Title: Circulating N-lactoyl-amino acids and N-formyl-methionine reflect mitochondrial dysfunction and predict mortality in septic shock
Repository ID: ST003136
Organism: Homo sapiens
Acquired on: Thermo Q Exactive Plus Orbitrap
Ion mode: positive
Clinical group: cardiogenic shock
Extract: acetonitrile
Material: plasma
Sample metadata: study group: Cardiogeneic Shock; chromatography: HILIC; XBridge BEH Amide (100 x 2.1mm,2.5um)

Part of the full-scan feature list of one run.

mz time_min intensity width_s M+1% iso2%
154.086 3.84 6.1e4 25 - -
222.076 3.84 6.1e4 6 - -
196.865 3.84 5.9e4 13 - -
162.055 3.86 1.1e6 5 - -
269.138 3.86 7.9e5 5 - -
80.948 3.86 5.5e5 17 - -
302.196 3.86 4.3e5 17 14 -
143.107 3.86 3.3e5 5 - -
309.133 3.86 3.1e5 5 - -
444.222 3.86 2.7e5 6 - -
166.072 3.86 2.3e5 11 - -
269.088 3.86 2.2e5 6 - -
337.142 3.86 2.1e5 11 - -
620.372 3.86 1.7e5 12 141 -
274.118 3.86 1.4e5 5 - -
531.309 3.86 1.3e5 5 - -
125.096 3.86 1.1e5 12 - -
251.128 3.86 9.7e4 6 - -
408.179 3.86 9.6e4 10 - -
650.726 3.86 9.0e4 12 - -
209.117 3.86 7.6e4 11 - -
178.053 3.86 7.0e4 6 - -
89.035 3.86 6.0e4 18 - -
198.862 3.86 6.0e4 11 - -
148.097 3.88 1.1e6 6 - -
679.074 3.88 6.5e5 11 111 -
179.073 3.88 5.2e5 6 - -
257.226 3.88 3.4e5 5 - -
298.114 3.88 3.1e5 6 - -
635.048 3.88 3.1e5 10 98 -
82.945 3.88 2.3e5 17 - -
206.117 3.88 2.2e5 7 - -
664.334 3.88 2.2e5 11 39 -
206.150 3.88 1.8e5 5 - -
99.055 3.88 1.6e5 80 - -
637.442 3.88 1.4e5 5 - -
300.057 3.88 1.3e5 5 - -
240.097 3.88 9.1e4 8 - -
653.280 3.88 8.7e4 10 - -
987.582 3.88 7.5e4 7 - -
163.075 3.88 6.8e4 5 - -
922.042 3.88 6.3e4 7 - -
124.087 3.90 1.0e6 18 7 -
95.085 3.90 1.0e6 7 9 -
91.054 3.90 8.3e5 8 8 -
397.110 3.90 5.7e5 6 18 -
664.398 3.90 4.8e5 11 110 -
392.155 3.90 4.4e5 6 - -
436.244 3.90 2.9e5 6 - -
199.096 3.90 2.8e5 5 - -
98.071 3.90 2.6e5 17 - -
440.213 3.90 2.4e5 5 - -
518.176 3.90 1.4e5 6 - -
128.933 3.90 1.3e5 15 - -
227.125 3.90 1.3e5 15 - -
274.165 3.90 1.2e5 5 - -
605.697 3.90 1.1e5 12 - -
81.070 3.90 1.1e5 8 - -
671.291 3.90 1.0e5 11 - -
136.112 3.90 9.1e4 6 - -
328.211 3.90 7.5e4 20 - -
491.051 3.90 6.8e4 10 - -
117.113 3.90 6.2e4 13 - -
482.228 3.92 1.1e6 7 30 -
430.316 3.92 1.0e6 6 25 -
119.085 3.92 9.1e5 7 10 -
693.749 3.92 7.1e5 11 110 -
109.101 3.92 6.4e5 7 - -
173.130 3.92 6.0e5 7 - -
155.106 3.92 5.5e5 7 - -
649.723 3.92 5.2e5 11 80 -
285.192 3.92 4.6e5 8 15 -
431.181 3.92 4.2e5 6 27 -
540.281 3.92 3.4e5 5 25 -
343.259 3.92 3.0e5 6 - -
93.070 3.92 2.5e5 8 - -
653.353 3.92 2.4e5 6 - -
189.087 3.92 2.1e5 13 - -
106.065 3.92 1.9e5 7 - -
360.212 3.92 1.4e5 5 - -
414.259 3.92 1.4e5 5 - -
150.055 3.92 1.3e5 8 - -
216.097 3.92 1.3e5 5 - -
235.142 3.92 1.3e5 7 - -
138.099 3.92 1.1e5 7 - -
132.044 3.92 1.1e5 6 - -
112.112 3.92 9.0e4 7 - -
110.096 3.92 8.7e4 5 - -
965.568 3.92 6.9e4 10 98 -
504.210 3.92 6.3e4 6 - -
580.605 3.92 5.9e4 9 - -
186.112 3.94 8.7e5 7 11 -
224.128 3.94 8.5e5 7 12 -
737.775 3.94 8.3e5 13 112 -
723.100 3.94 7.5e5 13 116 -
708.425 3.94 7.3e5 12 115 -
767.126 3.94 7.2e5 13 100 -
152.071 3.94 4.9e5 6 - -
544.305 3.94 2.9e5 6 - -
210.089 3.94 2.6e5 7 - -
263.102 3.94 2.3e5 7 - -
230.186 3.94 2.0e5 7 - -
580.104 3.94 2.0e5 10 - -
478.291 3.94 1.4e5 5 - -
434.228 3.94 1.1e5 5 - -
544.099 3.94 9.4e4 8 - -
376.269 3.94 9.1e4 6 - -
591.612 3.94 6.9e4 9 - -
129.102 3.94 6.7e4 10 - -
752.451 3.96 7.1e5 14 104 -
782.136 3.96 6.6e5 17 - -
782.471 3.96 4.6e5 18 - -
796.477 3.96 4.5e5 16 105 -
624.130 3.96 2.6e5 12 48 -
323.160 3.96 2.6e5 9 - -
219.084 3.96 2.3e5 7 - -
300.180 3.96 1.9e5 7 - -
665.741 3.96 1.8e5 9 105 -
568.347 3.96 1.7e5 5 59 -
579.853 3.96 1.7e5 12 69 -
569.349 3.96 1.4e5 6 - -
651.066 3.96 1.4e5 9 118 -
501.262 3.96 1.1e5 5 - -
636.725 3.96 8.3e4 7 - -
155.045 3.96 7.5e4 5 - -
557.840 3.96 7.3e4 10 - -
326.196 3.96 6.5e4 5 - -
100.076 3.98 8.2e5 7 - -
174.112 3.98 4.4e5 6 - -
709.767 3.98 3.6e5 9 111 -
695.092 3.98 3.4e5 9 106 -
680.418 3.98 3.3e5 12 87 -
613.123 3.98 3.1e5 12 - -
601.866 3.98 2.7e5 12 57 -
602.117 3.98 2.4e5 11 39 -
612.873 3.98 2.4e5 13 84 -
591.110 3.98 2.1e5 11 - -
270.170 3.98 1.8e5 7 - -
96.922 3.98 1.5e5 17 - -
812.155 3.98 1.4e5 16 - -
159.030 3.98 1.4e5 5 - -
569.097 3.98 1.1e5 10 - -
208.118 3.98 9.9e4 6 - -
313.100 3.98 9.7e4 7 - -
238.071 3.98 7.2e4 6 - -
724.443 4.00 4.7e5 9 85 -
739.118 4.00 4.4e5 10 118 -
183.069 4.00 2.4e5 12 - -
136.048 4.00 2.4e5 12 - -
509.062 4.00 2.1e5 13 - -
782.804 4.00 2.0e5 14 192 -
590.859 4.00 1.7e5 17 95 -
104.992 4.00 1.5e5 13 - -
195.087 4.00 1.0e5 14 - -
511.059 4.00 8.9e4 9 - -
618.332 4.00 7.5e4 5 - -
317.056 4.00 7.3e4 19 - -
753.794 4.02 4.2e5 10 110 -
603.124 4.02 1.4e5 7 - -
542.289 4.02 1.3e5 5 - -
205.051 4.02 1.1e5 6 - -
603.376 4.02 1.0e5 6 - -
211.069 4.02 9.1e4 13 - -
199.001 4.02 6.3e4 13 - -
176.037 4.04 6.5e5 6 - -
768.469 4.04 4.1e5 8 108 -
797.820 4.04 4.1e5 10 95 -
635.137 4.04 2.7e5 17 - -
428.300 4.04 2.5e5 7 - -
623.879 4.04 2.3e5 14 83 -
634.885 4.04 2.2e5 14 - -
215.089 4.04 1.5e5 6 - -
73.076 4.04 9.5e4 43 - -
592.118 4.04 9.4e4 7 - -
212.103 4.04 7.5e4 6 - -
781.801 4.06 5.0e5 16 - -
812.494 4.06 3.3e5 8 118 -
157.076 4.06 2.6e5 5 - -
668.156 4.06 2.3e5 13 - -
625.138 4.06 2.3e5 9 - -
636.144 4.06 1.9e5 9 - -
462.196 4.06 1.9e5 6 - -
614.131 4.06 1.9e5 7 - -
549.055 4.06 1.5e5 16 - -
265.035 4.06 1.4e5 6 - -
333.030 4.06 1.3e5 5 - -
288.130 4.06 1.1e5 5 - -
172.060 4.06 1.1e5 11 - -
409.161 4.06 1.1e5 5 - -
646.644 4.06 1.1e5 13 - -
658.408 4.06 1.0e5 12 - -
427.060 4.06 9.6e4 5 - -
625.639 4.06 7.7e4 5 - -
701.677 4.06 7.6e4 12 - -
132.081 4.08 5.5e5 7 - -
409.186 4.08 4.8e5 6 - -
811.152 4.08 4.6e5 14 93 -
130.065 4.08 4.2e5 8 - -
646.143 4.08 3.1e5 12 66 -
180.102 4.08 2.6e5 11 - -
